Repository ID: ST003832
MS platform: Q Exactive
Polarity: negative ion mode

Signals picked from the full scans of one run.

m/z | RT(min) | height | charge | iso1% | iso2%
365.054 | 10.28 | 1.1e6 | - | - | -
117.019 | 10.29 | 5.2e6 | 1 | 4 | 1
101.025 | 10.29 | 1.9e6 | - | - | -
607.074 | 10.29 | 1.5e6 | 1 | 38 | 10
83.014 | 10.29 | 6.6e5 | - | - | -
191.020 | 10.31 | 2.9e7 | 1 | 7 | -
147.030 | 10.31 | 2.8e7 | 1 | 5 | 1
129.020 | 10.31 | 1.6e7 | 1 | 6 | 1
209.031 | 10.31 | 1.3e7 | 1 | 7 | 2
135.030 | 10.31 | 6.4e6 | - | - | -
409.044 | 10.31 | 5.7e6 | 1 | 14 | 3
427.055 | 10.31 | 4.9e6 | 1 | 14 | 5
419.069 | 10.31 | 3.1e6 | - | - | -
111.009 | 10.31 | 2.5e6 | 1 | 7 | -
383.048 | 10.31 | 2.3e6 | 1 | 12 | -
99.009 | 10.31 | 2.2e6 | - | - | -
606.076 | 10.31 | 1.5e6 | - | - | -
408.048 | 10.31 | 1.5e6 | - | - | -
426.058 | 10.31 | 1.3e6 | - | - | -
145.015 | 10.31 | 1.3e6 | - | - | -
401.058 | 10.33 | 3.8e6 | - | - | -
75.009 | 10.39 | 6.8e5 | - | - | -
101.025 | 10.51 | 2.0e6 | - | - | -
145.015 | 10.54 | 1.7e6 | - | - | -
163.025 | 10.56 | 2.9e6 | 1 | 6 | -
75.009 | 10.56 | 1.8e6 | - | - | -
176.028 | 10.61 | 1.9e6 | - | - | -
185.010 | 10.64 | 6.6e5 | - | - | -
115.004 | 10.66 | 7.6e5 | - | - | -
94.981 | 10.71 | 3.3e6 | - | - | -
333.060 | 10.74 | 8.1e5 | - | - | -
179.056 | 10.77 | 2.2e7 | 1 | 7 | 1
161.046 | 10.77 | 1.1e6 | 1 | 7 | -
177.004 | 10.82 | 1.8e6 | - | - | -
365.054 | 10.82 | 9.9e5 | 1 | 13 | -
321.064 | 10.82 | 6.7e5 | - | - | -
361.023 | 10.84 | 2.4e6 | 1 | 13 | 3
317.033 | 10.84 | 1.7e6 | 1 | 12 | 3
135.030 | 10.84 | 7.8e6 | - | - | -
105.019 | 10.84 | 6.8e6 | - | - | -
363.002 | 10.84 | 1.0e6 | 1 | 11 | 4
377.018 | 10.84 | 9.8e5 | 1 | 11 | -
275.022 | 10.84 | 6.6e5 | 1 | 8 | -
319.012 | 10.86 | 1.6e6 | 1 | 10 | 2
395.029 | 10.86 | 9.7e5 | 1 | 14 | -
133.014 | 10.87 | 3.2e7 | 1 | 5 | 1
115.004 | 10.87 | 3.0e6 | 1 | 4 | -
96.970 | 10.89 | 1.6e6 | - | - | -
168.991 | 10.89 | 7.3e5 | - | - | -
380.065 | 10.94 | 1.7e6 | 1 | 13 | 3
393.013 | 10.97 | 4.1e6 | 1 | 12 | -
349.023 | 10.97 | 1.9e6 | 1 | 11 | -
425.039 | 10.97 | 1.3e6 | 1 | 12 | 3
392.017 | 10.99 | 9.9e5 | - | - | -
135.030 | 10.99 | 4.4e7 | - | - | -
75.009 | 10.99 | 1.1e6 | - | - | -
136.033 | 11.04 | 6.1e6 | - | - | -
527.958 | 11.04 | 1.9e6 | 1 | 22 | 33
263.476 | 11.07 | 1.3e6 | 2 | 21 | -
134.987 | 11.07 | 7.3e5 | - | - | -
505.989 | 11.09 | 1.0e7 | 1 | 12 | 29
135.024 | 11.09 | 1.8e6 | - | - | -
423.000 | 11.11 | 6.9e5 | - | - | -
75.009 | 11.12 | 2.1e6 | - | - | -
117.019 | 11.12 | 1.8e6 | - | - | -
135.073 | 11.12 | 1.3e6 | - | - | -
735.983 | 11.12 | 8.4e5 | 1 | 40 | 53
135.022 | 11.12 | 8.3e5 | - | - | -
207.015 | 11.14 | 8.7e7 | 1 | 7 | -
647.007 | 11.14 | 1.7e6 | 1 | 26 | -
415.038 | 11.16 | 5.1e6 | 1 | 15 | 4
135.030 | 11.17 | 3.1e8 | 1 | 5 | 1
456.994 | 11.17 | 3.0e6 | 1 | 22 | -
438.983 | 11.17 | 2.5e6 | 1 | 17 | -
566.047 | 11.17 | 8.8e5 | - | - | -
423.023 | 11.19 | 1.5e8 | 1 | 14 | 3
422.027 | 11.19 | 3.7e7 | - | - | -
565.050 | 11.19 | 1.4e6 | - | - | -
534.970 | 11.19 | 1.1e6 | 1 | 17 | -
209.019 | 11.22 | 1.4e6 | - | - | -
321.047 | 11.22 | 1.2e6 | 1 | 15 | 4
437.019 | 11.24 | 1.9e6 | 1 | 16 | 4
89.025 | 11.24 | 1.5e6 | - | - | -
332.063 | 11.24 | 1.1e6 | 1 | 14 | -
175.036 | 11.26 | 1.5e6 | - | - | -
378.037 | 11.31 | 7.7e5 | - | - | -
379.033 | 11.31 | 3.2e6 | 1 | 12 | 4
363.038 | 11.36 | 2.1e6 | 1 | 12 | -
175.036 | 11.36 | 1.0e7 | - | - | -
132.030 | 11.41 | 2.1e7 | 1 | 4 | 1
176.033 | 11.41 | 1.2e7 | 1 | 7 | 1
351.039 | 11.44 | 1.3e6 | - | - | -
135.025 | 11.44 | 1.1e6 | - | - | -
99.009 | 11.44 | 8.9e5 | - | - | -
134.989 | 11.44 | 7.9e5 | - | - | -
135.072 | 11.46 | 6.7e5 | - | - | -
94.981 | 11.51 | 2.5e6 | - | - | -
118.999 | 11.51 | 9.8e5 | - | - | -
118.999 | 11.63 | 2.1e6 | 1 | 4 | -
335.007 | 11.63 | 1.1e6 | - | - | -
117.019 | 11.66 | 9.2e5 | - | - | -
129.020 | 11.76 | 1.3e6 | - | - | -
117.019 | 11.79 | 9.0e5 | - | - | -
94.981 | 11.81 | 2.3e6 | - | - | -
88.988 | 11.81 | 1.7e6 | - | - | -
425.039 | 11.84 | 1.9e6 | 1 | 15 | 3
129.020 | 11.86 | 1.3e6 | - | - | -
321.047 | 11.86 | 1.1e6 | 1 | 14 | 3
209.031 | 11.89 | 3.3e6 | 1 | 6 | 2
165.041 | 11.91 | 4.7e6 | 1 | 5 | 1
349.042 | 11.94 | 1.2e7 | 1 | 13 | 2
611.149 | 11.94 | 1.1e7 | 1 | 26 | 10
305.069 | 11.94 | 3.5e6 | 2 | 24 | -
304.997 | 11.94 | 1.2e6 | 1 | 7 | 3
307.012 | 11.94 | 8.4e5 | 1 | 9 | -
313.005 | 11.94 | 7.3e5 | - | - | -
88.988 | 11.99 | 3.4e7 | - | - | -
617.156 | 11.99 | 1.0e6 | - | - | -
148.955 | 12.02 | 1.5e6 | 1 | 2 | -
220.940 | 12.04 | 7.0e6 | 1 | 4 | 3
298.918 | 12.04 | 1.6e6 | - | - | -
88.988 | 12.07 | 3.5e7 | 1 | 2 | -
210.973 | 12.07 | 1.1e6 | - | - | -
288.950 | 12.09 | 6.7e5 | - | - | -
482.962 | 12.17 | 1.4e6 | - | - | -
483.959 | 12.17 | 1.2e6 | 1 | 13 | 3
88.988 | 12.19 | 1.1e7 | - | - | -
272.042 | 12.19 | 3.3e6 | 1 | 12 | 2
409.044 | 12.19 | 7.9e5 | 1 | 15 | -
96.960 | 12.22 | 7.1e5 | - | - | -
88.988 | 12.27 | 6.8e6 | - | - | -
191.020 | 12.43 | 7.8e6 | 1 | 7 | -
99.009 | 12.48 | 8.6e5 | 1 | 5 | -
304.079 | 12.66 | 6.5e6 | 1 | 9 | -
286.069 | 12.66 | 1.2e6 | 1 | 10 | 1
247.010 | 12.66 | 1.1e6 | 1 | 9 | 2
129.020 | 12.76 | 5.2e6 | 1 | 6 | 1
111.009 | 12.76 | 1.3e6 | - | - | -
173.010 | 12.79 | 6.0e6 | 1 | 7 | 1
85.030 | 12.79 | 8.6e5 | 1 | 4 | -
94.981 | 12.97 | 2.1e6 | - | - | -
116.983 | 13.17 | 2.5e6 | 1 | 3 | 1
361.042 | 13.25 | 8.4e5 | - | - | -
349.042 | 13.30 | 2.0e6 | 1 | 14 | 3
94.981 | 13.33 | 2.1e6 | - | - | -
189.005 | 13.41 | 5.8e6 | 1 | 7 | 1
94.981 | 13.46 | 2.0e6 | - | - | -
94.981 | 13.77 | 2.0e6 | - | - | -
127.004 | 13.77 | 1.8e6 | 1 | 5 | -
129.020 | 13.87 | 1.1e6 | - | - | -
320.063 | 13.92 | 2.1e6 | 1 | 12 | 2
302.052 | 13.92 | 7.9e5 | 1 | 13 | 2
94.981 | 13.98 | 2.0e6 | - | - | -
173.105 | 14.13 | 2.2e6 | 1 | 6 | -
183.113 | 14.13 | 1.1e6 | - | - | -
94.981 | 14.28 | 2.0e6 | - | - | -
94.981 | 14.75 | 1.8e6 | - | - | -
94.981 | 14.83 | 2.0e6 | - | - | -
94.981 | 15.01 | 1.9e6 | - | - | -
135.030 | 15.21 | 7.9e5 | - | - | -
135.030 | 15.32 | 7.8e5 | - | - | -
135.030 | 15.42 | 8.5e5 | - | - | -
94.981 | 15.45 | 1.8e6 | - | - | -
172.958 | 15.63 | 8.5e5 | - | - | -
94.981 | 15.73 | 1.8e6 | - | - | -
94.981 | 15.97 | 1.8e6 | - | - | -
94.981 | 16.28 | 1.8e6 | - | - | -
129.020 | 16.30 | 7.6e5 | - | - | -
135.030 | 16.79 | 6.8e5 | - | - | -
135.030 | 16.95 | 6.7e5 | - | - | -
135.030 | 17.52 | 6.6e5 | - | - | -
194.906 | 17.78 | 1.9e6 | - | - | -
94.981 | 17.78 | 1.6e6 | - | - | -
135.030 | 17.78 | 6.7e5 | - | - | -
162.961 | 18.11 | 6.8e5 | - | - | -
116.929 | 18.17 | 1.8e6 | - | - | -
100.986 | 18.17 | 1.2e6 | - | - | -
166.958 | 18.19 | 7.1e5 | - | - | -
162.960 | 18.27 | 2.2e7 | - | - | -
94.981 | 18.42 | 2.1e6 | - | - | -
145.984 | 18.44 | 3.0e6 | - | - | -
80.012 | 18.44 | 2.2e6 | - | - | -
124.002 | 18.44 | 7.4e5 | - | - | -
293.920 | 18.44 | 7.2e5 | 1 | 14 | -
228.932 | 18.51 | 8.1e7 | - | - | -
162.960 | 18.51 | 7.2e7 | 1 | 1 | -
559.817 | 18.51 | 4.7e6 | - | - | -
270.943 | 18.51 | 2.3e6 | - | - | -
204.971 | 18.51 | 2.3e6 | - | - | -
310.936 | 18.51 | 2.0e6 | - | - | -
376.908 | 18.51 | 1.8e6 | - | - | -
202.953 | 18.51 | 1.5e6 | - | - | -
96.988 | 18.51 | 1.2e6 | - | - | -
402.873 | 18.51 | 1.2e6 | 1 | 13 | -
230.936 | 18.51 | 1.2e6 | - | - | -
825.734 | 18.51 | 9.9e5 | 1 | 52 | -
164.978 | 18.51 | 9.1e5 | - | - | -
767.419 | 18.51 | 8.9e5 | - | - | -
359.892 | 18.51 | 7.1e5 | - | - | -
442.866 | 18.51 | 6.7e5 | - | - | -
416.900 | 18.53 | 1.6e6 | - | - | -
613.803 | 18.53 | 1.2e6 | 1 | 46 | -
507.836 | 18.53 | 9.1e5 | - | - | -
482.872 | 18.53 | 8.9e5 | 1 | 11 | -
188.940 | 18.54 | 4.5e7 | 1 | 2 | 1
122.968 | 18.54 | 3.6e7 | - | - | -
145.984 | 18.54 | 3.5e6 | 1 | 3 | -
80.012 | 18.54 | 2.7e6 | - | - | -
206.950 | 18.54 | 7.7e5 | - | - | -
719.267 | 18.54 | 7.6e5 | - | - | -
864.725 | 18.54 | 7.4e5 | 1 | 40 | -
453.851 | 18.56 | 1.8e6 | - | - | -
970.690 | 18.56 | 8.4e5 | - | - | -
347.887 | 18.59 | 2.1e7 | 1 | 6 | -
367.883 | 18.59 | 2.0e7 | 1 | 5 | -
546.825 | 18.59 | 8.1e6 | 1 | 8 | -
718.765 | 18.59 | 7.5e6 | 1 | 9 | 2
632.796 | 18.59 | 4.4e6 | 1 | 10 | -
771.749 | 18.59 | 3.2e6 | - | - | -
348.388 | 18.59 | 1.9e6 | 2 | 67 | -
368.385 | 18.59 | 1.7e6 | 2 | 59 | -
844.730 | 18.59 | 1.7e6 | 1 | 24 | -
82.975 | 18.59 | 1.2e6 | - | - | -
526.829 | 18.59 | 1.2e6 | - | - | -
336.901 | 18.59 | 1.0e6 | - | - | -
950.695 | 18.59 | 9.8e5 | - | - | -
480.854 | 18.59 | 9.6e5 | - | - | -
754.089 | 18.59 | 9.6e5 | - | - | -
164.965 | 18.59 | 8.4e5 | - | - | -
739.263 | 18.59 | 7.4e5 | - | - | -
732.096 | 18.59 | 7.1e5 | - | - | -
560.318 | 18.59 | 6.6e5 | 2 | 72 | -
335.900 | 18.60 | 1.9e6 | - | - | -
296.908 | 18.60 | 8.8e5 | - | - | -
802.743 | 18.61 | 9.2e5 | - | - | -
400.869 | 18.63 | 6.1e7 | 1 | 5 | -
440.861 | 18.63 | 2.4e7 | 1 | 5 | -
100.986 | 18.63 | 1.6e7 | - | - | -
612.801 | 18.63 | 1.6e7 | - | - | -
506.833 | 18.63 | 1.4e7 | - | - | -
824.731 | 18.63 | 1.0e7 | - | - | -
930.695 | 18.63 | 5.5e6 | 1 | 11 | 4
738.761 | 18.63 | 4.2e6 | - | - | -
144.976 | 18.63 | 3.0e6 | - | - | -
791.745 | 18.63 | 2.7e6 | - | - | -
314.901 | 18.63 | 2.6e6 | 1 | 7 | -
652.792 | 18.63 | 1.9e6 | 1 | 17 | 45
229.936 | 18.63 | 1.9e6 | - | - | -
401.371 | 18.63 | 1.9e6 | - | - | -
897.710 | 18.63 | 1.5e6 | 1 | 17 | -
272.922 | 18.63 | 1.5e6 | - | - | -
877.715 | 18.63 | 1.4e6 | - | - | -
908.713 | 18.63 | 1.3e6 | 1 | 10 | -
484.851 | 18.63 | 1.2e6 | 1 | 7 | 8
758.760 | 18.63 | 1.1e6 | - | - | -
140.978 | 18.63 | 9.7e5 | - | - | -
666.283 | 18.63 | 9.1e5 | 2 | 57 | -
789.410 | 18.63 | 8.6e5 | - | - | -
613.302 | 18.63 | 7.9e5 | 1 | 9 | -
683.445 | 18.63 | 7.8e5 | - | - | -
825.232 | 18.63 | 7.3e5 | - | - | -
860.054 | 18.63 | 7.2e5 | - | - | -
983.680 | 18.63 | 6.8e5 | - | - | -
294.904 | 18.65 | 5.6e7 | 1 | 3 | -
334.897 | 18.65 | 5.3e7 | - | - | -
268.925 | 18.65 | 1.4e7 | 1 | 3 | -
665.782 | 18.65 | 4.9e6 | - | - | -
685.780 | 18.65 | 4.2e6 | - | - | -
579.812 | 18.65 | 2.4e6 | - | - | -
312.915 | 18.65 | 8.4e5 | - | - | -
686.282 | 18.65 | 7.8e5 | - | - | -
772.251 | 18.66 | 6.8e5 | - | - | -
166.958 | 18.73 | 1.7e7 | 1 | 3 | 1
80.012 | 18.73 | 2.9e6 | - | - | -
184.968 | 18.73 | 1.3e6 | - | - | -
171.961 | 18.73 | 6.5e5 | - | - | -
416.843 | 19.05 | 1.1e6 | 1 | 6 | 6
350.871 | 19.07 | 1.2e6 | 1 | 3 | 6
116.929 | 19.08 | 2.2e6 | - | - | -
178.934 | 19.08 | 1.4e6 | - | - | -
310.878 | 19.10 | 1.9e6 | - | - | -
244.906 | 19.10 | 3.0e6 | 1 | 2 | 6
204.914 | 19.13 | 4.3e6 | 1 | 2 | 7
160.950 | 19.13 | 8.3e5 | - | - | -
326.852 | 19.15 | 9.3e5 | - | - | -
182.932 | 19.15 | 1.7e6 | 1 | 3 | -
139.976 | 19.15 | 1.0e6 | - | - | -
138.942 | 19.18 | 2.4e6 | - | - | -
260.880 | 19.20 | 1.6e6 | 1 | 2 | 13
72.970 | 19.23 | 1.7e6 | - | - | -
220.888 | 19.31 | 4.7e6 | 1 | 2 | 14
276.854 | 19.31 | 1.6e6 | 1 | 3 | 23
342.826 | 19.31 | 8.7e5 | - | - | -
358.800 | 19.31 | 8.3e5 | 1 | 4 | 30
116.960 | 19.36 | 7.2e6 | 1 | 1 | 8
160.950 | 19.36 | 2.6e6 | - | - | -
95.986 | 19.36 | 2.2e6 | - | - | -
139.976 | 19.36 | 2.1e6 | - | - | -
198.906 | 19.36 | 1.8e6 | 1 | 2 | 15
154.916 | 19.36 | 1.3e6 | 1 | 1 | 15
236.862 | 19.38 | 3.7e6 | 1 | 3 | 22
72.970 | 19.38 | 2.1e6 | - | - | -
292.828 | 19.46 | 7.5e5 | 1 | 3 | 27
116.929 | 19.54 | 8.0e5 | - | - | -
182.932 | 19.59 | 6.8e5 | - | - | -
